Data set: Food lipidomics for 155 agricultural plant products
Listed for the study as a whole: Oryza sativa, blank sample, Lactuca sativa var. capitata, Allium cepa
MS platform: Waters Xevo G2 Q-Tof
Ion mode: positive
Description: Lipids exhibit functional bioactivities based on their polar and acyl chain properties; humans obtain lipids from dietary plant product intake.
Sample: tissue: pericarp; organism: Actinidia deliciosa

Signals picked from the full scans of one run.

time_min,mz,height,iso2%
5.39,695.456,4.1e2,-
5.39,142.121,3.9e2,-
5.39,789.626,3.2e2,-
5.39,852.662,7.8e2,-
5.39,782.568,6.2e2,-
5.39,788.605,5.8e2,-
5.39,655.568,5.7e2,-
5.39,907.702,4.7e2,-
5.39,713.488,3.6e2,-
5.39,718.535,3.0e2,-
5.40,855.689,4.0e2,-
5.40,654.604,3.2e2,-
5.40,717.525,2.9e2,-
5.40,128.106,6.9e2,-
5.40,690.491,6.6e2,-
5.40,853.685,5.4e2,-
5.40,685.217,4.4e2,-
5.40,301.216,4.3e2,-
5.40,313.276,3.7e2,-
5.40,655.604,3.6e2,-
5.40,781.553,3.4e2,-
5.40,842.682,3.2e2,-
5.40,800.606,3.1e2,-
5.40,786.575,3.1e2,-
5.41,906.670,7.8e2,-
5.41,688.494,7.3e2,-
5.41,215.018,4.8e2,-
5.41,501.429,9.6e2,-
5.41,714.497,7.9e2,-
5.41,149.024,6.4e2,-
5.41,759.568,3.2e2,-
5.41,199.174,3.0e2,-
5.42,852.693,6.1e2,-
5.42,392.290,3.6e2,-
5.42,841.647,3.3e2,-
5.42,188.958,8.2e2,-
5.42,576.505,5.4e2,-
5.42,864.662,3.7e2,-
5.42,798.621,3.3e2,-
5.43,590.499,8.4e2,-
5.43,149.023,5.5e2,-
5.43,170.124,5.5e2,-
5.43,525.487,4.8e2,-
5.43,850.674,3.0e2,-
5.43,714.529,3.0e2,-
5.43,808.661,9.2e2,-
5.43,639.617,9.0e2,-
5.43,656.589,5.7e2,-
5.43,829.691,4.2e2,-
5.44,778.528,4.4e2,-
5.44,128.110,4.2e2,-
5.44,591.529,3.8e2,-
5.44,783.586,3.2e2,-
5.44,758.540,3.2e2,-
5.44,814.630,3.1e2,-
5.44,149.931,8.3e2,-
5.44,639.578,6.7e2,-
5.44,784.652,5.6e2,-
5.44,976.741,4.8e2,-
5.44,785.657,4.6e2,-
5.44,691.611,3.1e2,-
5.44,858.741,3.0e2,-
5.45,590.510,9.3e2,-
5.45,548.465,8.1e2,-
5.45,147.932,7.9e2,-
5.45,535.419,6.8e2,-
5.45,783.574,5.0e2,-
5.45,199.168,4.0e2,-
5.45,125.102,3.7e2,-
5.45,170.130,7.0e2,-
5.45,535.434,6.5e2,-
5.45,671.620,4.5e2,-
5.45,577.514,4.2e2,-
5.45,874.549,2.9e2,-
5.45,562.480,2.9e2,-
5.46,712.475,4.5e2,-
5.46,867.533,3.6e2,-
5.46,808.671,8.9e2,-
5.46,786.600,8.9e2,-
5.46,670.629,6.5e2,-
5.46,694.630,6.3e2,-
5.46,139.123,4.1e2,-
5.46,566.556,4.0e2,-
5.46,716.530,3.9e2,-
5.46,888.567,3.8e2,-
5.46,828.687,9.6e2,-
5.46,873.534,6.1e2,-
5.46,778.540,6.0e2,-
5.46,301.208,4.8e2,-
5.46,427.378,4.2e2,-
5.46,798.661,4.1e2,-
5.46,155.117,4.1e2,-
5.46,977.745,3.5e2,-
5.46,710.474,3.4e2,-
5.46,591.521,3.1e2,-
5.46,151.124,3.1e2,-
5.47,784.662,8.9e2,-
5.47,553.440,8.7e2,-
5.47,576.485,4.5e2,-
5.47,748.615,9.1e2,-
5.47,128.107,4.7e2,-
5.47,715.506,4.0e2,-
5.47,279.159,3.4e2,-
5.47,690.598,3.2e2,-
5.48,714.505,5.0e2,-
5.50,624.551,5.2e2,-
5.50,884.717,3.3e2,-
5.50,688.476,3.0e2,-
5.51,696.654,1.1e3,-
5.51,786.592,7.7e2,-
5.51,650.579,6.2e2,-
5.51,814.618,4.7e2,-
5.51,183.145,3.6e2,-
5.53,758.569,5.9e2,-
5.53,780.541,5.2e2,-
5.53,828.649,5.1e2,-
5.53,757.565,4.0e2,-
5.55,718.539,4.6e2,-
5.55,874.703,4.2e2,-
5.55,125.111,3.5e2,-
5.56,800.606,8.2e2,-
5.56,552.542,5.3e2,-
5.56,652.594,4.3e2,-
5.57,857.623,8.7e2,-
5.57,565.498,4.6e2,-
5.57,874.609,3.5e2,-
5.57,155.121,2.9e2,-
5.58,778.540,3.1e2,-
5.58,151.128,3.0e2,-
5.59,922.702,6.7e2,-
5.59,190.960,4.4e2,-
5.59,801.624,3.1e2,-
5.60,551.432,5.2e2,-
5.60,664.587,4.8e2,-
5.60,866.705,4.5e2,-
5.60,537.499,3.6e2,-
5.61,536.495,5.2e2,-
5.62,859.623,1.0e3,-
5.62,147.932,7.2e2,-
5.62,190.956,4.3e2,-
5.62,785.582,4.0e2,-
5.62,549.505,3.4e2,-
5.62,858.724,3.0e2,-
5.62,716.516,6.8e2,-
5.62,800.623,5.1e2,-
5.62,688.507,3.9e2,-
5.62,843.666,3.0e2,-
5.62,819.679,2.8e2,-
5.63,670.636,8.5e2,-
5.63,714.523,7.8e2,-
5.63,651.658,7.2e2,-
5.63,652.672,4.5e2,-
5.63,758.578,4.0e2,-
5.64,690.512,7.0e2,-
5.64,910.712,5.0e2,-
5.64,338.347,2.8e2,-
5.65,784.575,9.1e2,-
5.65,896.726,8.9e2,26
5.65,712.484,8.2e2,-
5.65,114.093,5.2e2,-
5.65,876.627,4.2e2,-
5.65,111.090,2.9e2,-
5.66,828.679,4.4e2,-
5.66,925.729,3.3e2,-
5.66,823.691,3.2e2,-
5.67,405.265,6.4e2,-
5.67,911.690,5.7e2,-
5.67,709.656,5.3e2,-
5.67,946.545,5.1e2,-
5.67,862.675,4.3e2,-
5.67,947.728,4.0e2,-
5.67,908.732,3.6e2,-
5.67,573.476,3.4e2,-
5.68,943.554,7.5e2,-
5.68,890.700,3.8e2,-
5.68,427.383,3.5e2,-
5.68,861.668,3.4e2,-
5.70,147.935,6.9e2,-
5.70,171.150,6.8e2,-
5.70,381.414,4.0e2,-
5.71,756.547,6.0e2,-
5.71,183.146,4.7e2,-
5.71,786.617,4.7e2,-
5.71,758.558,4.6e2,-
5.71,880.670,4.1e2,-
5.71,883.727,4.1e2,-
5.72,552.433,5.4e2,-
5.72,898.729,4.0e2,-
5.72,128.110,3.9e2,-
5.73,715.505,2.9e2,-
5.74,1070.768,5.7e2,-
5.74,553.438,4.1e2,-
5.74,799.649,3.0e2,-
5.74,787.594,2.9e2,-
5.74,170.129,7.4e2,-
5.74,683.584,4.0e2,-
5.74,843.643,3.1e2,-
5.75,188.958,7.3e2,-
5.75,167.031,3.8e2,-
5.76,491.448,6.3e2,-
5.76,815.643,3.2e2,-
5.76,1070.794,3.0e2,-
5.76,689.486,2.9e2,-
5.77,114.092,5.2e2,-
5.77,717.518,3.1e2,-
5.78,892.728,6.6e2,-
5.78,114.088,3.1e2,-
5.78,338.335,3.0e2,-
5.78,827.639,7.8e2,-
5.79,149.935,7.0e2,-
5.79,614.572,6.8e2,-
5.79,782.563,5.5e2,-
5.79,427.365,4.7e2,-
5.79,785.589,3.2e2,-
5.79,812.618,3.0e2,-
5.79,842.676,1.0e3,-
5.79,169.136,7.2e2,-
5.79,756.557,6.8e2,-
5.79,338.340,5.8e2,-
5.79,550.520,3.4e2,-
5.79,427.383,3.3e2,-
5.79,129.100,3.2e2,-
5.80,712.481,5.2e2,-
5.80,491.440,4.7e2,-
5.80,691.512,2.9e2,-
5.80,536.506,2.8e2,-
5.80,869.543,9.8e2,-
5.80,564.535,5.0e2,-
5.80,690.492,4.3e2,-
5.80,828.641,2.9e2,-
5.81,170.132,8.6e2,-
5.81,815.640,4.3e2,-
5.81,652.582,4.2e2,-
5.81,816.648,3.9e2,-
5.81,279.153,2.9e2,-
5.82,780.549,6.2e2,-
5.82,111.093,6.0e2,-
5.83,560.477,9.7e2,-
5.83,857.686,7.8e2,-
5.83,844.712,3.4e2,-
5.83,870.698,3.2e2,-
5.84,903.570,3.9e2,-
5.84,832.683,3.9e2,-
5.84,692.638,2.9e2,-
5.85,924.722,6.6e2,-
5.85,395.366,5.4e2,-
5.85,778.529,4.7e2,-
5.85,1053.748,3.7e2,-
5.85,966.752,3.3e2,-
5.85,896.714,7.7e2,-
5.85,190.957,6.7e2,-
5.85,924.734,6.6e2,-
5.85,786.592,5.5e2,-
5.85,875.620,3.8e2,-
5.85,139.125,3.1e2,-
5.87,868.688,8.7e2,-
5.87,149.931,7.1e2,-
5.87,640.581,7.0e2,-
5.87,715.515,3.5e2,-
5.87,781.559,3.2e2,-
5.88,215.014,4.1e2,-
5.88,758.574,3.8e2,-
5.88,882.707,3.4e2,-
5.88,706.631,5.0e2,-
5.88,427.384,4.0e2,-
5.88,338.345,3.5e2,-
5.88,553.515,3.1e2,-
5.89,811.624,4.3e2,-
5.89,655.633,3.0e2,-
5.89,718.526,4.5e2,-
5.89,712.473,3.5e2,-
5.89,552.426,3.4e2,-
5.90,170.128,6.8e2,-
5.90,903.554,3.2e2,-
5.90,429.371,4.9e2,-
5.90,908.720,5.6e2,-
5.90,640.580,5.0e2,-
5.90,716.520,4.7e2,-
5.90,950.761,3.4e2,-
5.90,812.649,3.0e2,-
5.91,714.506,7.0e2,-
5.91,151.125,3.5e2,-
5.91,784.585,5.4e2,-
5.91,128.107,5.1e2,-
5.91,828.671,4.2e2,-
5.92,171.153,7.2e2,-
5.92,870.692,5.4e2,-
5.92,874.723,3.6e2,-
5.92,129.105,3.4e2,-
5.92,718.639,3.3e2,-
5.93,840.677,7.7e2,-
5.93,839.667,5.6e2,-
5.93,692.656,5.5e2,-
5.93,836.690,5.0e2,-
5.93,758.539,4.7e2,-
5.94,909.733,7.6e2,-
5.94,530.463,7.3e2,-
5.94,884.725,7.1e2,-
5.94,836.659,3.7e2,-
5.94,710.463,3.7e2,-
5.95,915.573,7.1e2,-
5.95,826.638,3.6e2,-
5.96,821.660,8.5e2,-
5.96,898.751,8.0e2,-
5.96,912.746,4.4e2,-
5.96,167.036,3.3e2,-
5.96,877.657,3.2e2,-
5.96,425.285,8.4e2,-
5.96,692.647,6.7e2,-
5.96,800.659,4.8e2,-
5.96,747.629,3.8e2,-
5.96,945.555,3.5e2,-
5.97,690.506,7.8e2,-
5.97,398.385,6.9e2,-
5.97,712.463,5.7e2,-
5.97,868.700,3.7e2,-
5.97,779.534,3.5e2,-
5.97,655.558,3.0e2,-
5.98,899.738,5.1e2,-
5.98,909.738,4.8e2,-
5.98,724.689,4.7e2,-
5.98,800.628,4.3e2,-
5.98,836.702,4.1e2,-
5.98,878.624,4.0e2,-
5.98,870.685,3.8e2,-
5.98,871.710,3.7e2,-
5.99,841.674,7.0e2,-
5.99,149.023,6.3e2,-
5.99,576.492,4.9e2,-
5.99,973.626,4.7e2,-
5.99,877.624,3.9e2,-
6.00,802.676,6.0e2,-
6.00,821.681,3.8e2,-
6.00,952.787,3.5e2,-
6.01,657.577,7.6e2,-
6.01,1073.776,6.4e2,-
6.01,1458.960,4.5e2,64
6.01,658.568,3.8e2,-
6.02,698.249,1.0e3,-
6.02,1458.920,5.2e2,-
6.02,823.659,4.4e2,-
6.02,994.775,4.1e2,-
6.02,618.548,3.8e2,-
6.02,781.563,3.2e2,-
6.02,780.555,3.1e2,-
6.02,995.752,3.0e2,-
6.03,835.632,9.1e2,-
6.03,818.682,7.3e2,-
6.03,819.670,7.0e2,-
6.03,550.517,4.2e2,-
6.03,887.547,3.6e2,-
6.05,564.533,9.2e2,-
6.05,592.541,7.0e2,-
6.05,606.541,5.4e2,-
6.05,836.658,5.4e2,-
6.05,396.373,4.2e2,-
6.05,829.635,3.2e2,-
6.07,844.696,9.6e2,-
6.07,1038.954,5.8e2,-
6.07,396.379,4.6e2,-
6.07,883.723,3.9e2,-
6.09,747.603,8.5e2,-
6.09,883.713,6.4e2,-
6.09,748.620,4.7e2,-
6.09,770.722,3.2e2,-
6.11,893.548,6.6e2,-
6.11,190.957,5.9e2,-
6.11,855.662,3.7e2,-
6.11,900.721,3.1e2,-
6.13,688.498,1.1e3,-
6.13,593.265,9.2e2,-
6.13,870.558,8.4e2,-
6.13,869.673,4.8e2,-
6.13,873.739,3.2e2,-
6.15,871.150,3.3e2,-
6.15,871.951,3.0e2,-
6.17,872.381,7.2e2,-
6.17,1027.745,6.0e2,-
6.17,870.700,4.6e2,-
6.17,886.561,3.9e2,-
6.17,681.624,3.5e2,-
6.19,782.638,7.6e2,-
6.19,171.146,6.5e2,-
6.19,926.750,4.8e2,-
6.19,717.519,4.4e2,-
6.19,868.712,4.0e2,-
6.19,690.476,3.9e2,-
6.19,839.662,3.8e2,-
6.19,824.684,3.7e2,-
6.19,815.669,3.6e2,-
6.19,799.654,3.5e2,-
6.19,907.714,3.4e2,-
6.21,568.426,3.6e2,-
6.21,797.658,3.4e2,-
6.21,875.725,3.3e2,-
6.22,190.962,5.2e2,-
6.24,838.630,4.4e2,-
6.24,886.746,4.1e2,-
6.24,691.504,3.2e2,-
6.24,757.554,3.1e2,-
